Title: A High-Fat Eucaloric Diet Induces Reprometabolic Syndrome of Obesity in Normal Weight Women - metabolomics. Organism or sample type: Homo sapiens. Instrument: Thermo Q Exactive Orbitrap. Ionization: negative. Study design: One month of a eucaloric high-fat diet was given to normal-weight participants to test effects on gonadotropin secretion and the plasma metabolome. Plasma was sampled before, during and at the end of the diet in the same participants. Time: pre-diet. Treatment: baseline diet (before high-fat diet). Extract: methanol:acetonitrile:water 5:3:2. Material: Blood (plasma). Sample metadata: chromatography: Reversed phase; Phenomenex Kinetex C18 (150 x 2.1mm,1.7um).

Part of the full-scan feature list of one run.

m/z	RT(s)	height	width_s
453.323	134	2.7e5	3
501.435	134	1.8e5	2
239.126	134	1.8e5	2
477.344	134	1.6e5	2
253.142	134	9.8e4	2
579.412	134	8.3e4	2
106.043	135	7.8e4	3
169.061	135	6.4e4	16
819.596	135	1.1e5	13
337.239	135	8.7e4	7
361.241	135	5.1e4	6
237.150	135	2.2e5	2
227.201	135	1.9e5	3
255.197	136	1.9e5	10
295.228	136	1.6e5	4
267.197	136	1.0e5	4
345.284	136	6.2e4	10
389.275	136	4.3e5	20
405.305	136	3.3e5	16
243.197	136	2.7e5	7
449.295	136	2.2e5	11
611.405	136	1.8e5	5
253.181	136	9.6e4	2
368.218	136	9.3e4	14
343.171	136	8.4e4	10
221.154	136	7.3e4	2
765.550	136	6.8e4	24
507.369	136	4.8e4	3
144.044	136	4.5e4	2
546.267	136	4.4e4	4
363.255	136	1.6e5	3
433.297	136	5.2e4	3
341.174	137	2.2e5	12
129.975	137	7.8e4	29
701.535	137	5.3e4	3
367.214	137	4.2e5	15
467.233	137	2.9e5	27
431.318	137	1.4e5	4
307.202	137	6.8e4	13
387.256	137	6.8e4	3
728.552	137	8.2e4	17
349.239	137	7.6e4	6
375.257	137	6.7e4	28
418.344	137	6.6e4	7
233.155	138	3.0e5	2
495.318	138	5.6e4	3
100.998	138	4.0e5	2
307.194	138	2.5e5	15
429.301	138	1.4e5	2
247.170	138	8.2e4	1
231.100	138	8.0e4	2
181.051	138	7.8e4	2
232.084	138	7.4e4	2
229.120	138	7.3e4	2
132.038	138	7.3e4	2
72.992	138	7.0e4	15
147.075	138	6.6e4	2
242.116	138	6.2e4	3
426.188	138	3.7e5	16
166.040	138	3.4e5	2
313.239	138	3.3e5	5
149.009	138	2.1e5	2
365.265	138	2.0e5	8
433.103	138	1.3e5	1
325.239	138	9.9e4	4
479.338	138	9.1e4	8
293.213	138	5.9e4	8
347.263	138	5.5e4	7
195.067	139	9.0e4	2
179.093	139	8.9e4	3
172.051	139	8.6e4	2
147.055	139	7.9e4	3
163.098	139	7.8e4	2
160.087	139	7.4e4	2
141.066	139	7.1e4	13
97.003	139	7.0e4	5
199.062	139	7.0e4	3
135.038	139	6.6e4	3
177.041	139	6.6e4	7
122.054	139	6.5e4	2
207.088	139	6.4e4	8
228.100	139	6.3e4	2
242.105	139	5.9e4	2
226.073	139	5.8e4	3
148.087	139	5.6e4	2
91.002	139	6.6e4	3
119.048	139	5.1e4	2
293.180	139	4.7e4	5
427.182	139	1.5e5	16
545.210	139	8.1e4	15
146.965	139	6.5e4	3
169.061	139	6.4e4	4
315.254	139	4.8e4	3
339.254	140	1.5e5	5
587.239	140	9.3e4	22
283.228	140	9.4e4	6
116.924	140	6.7e4	3
474.388	140	5.3e4	3
701.535	141	7.4e4	2
455.269	141	4.2e5	26
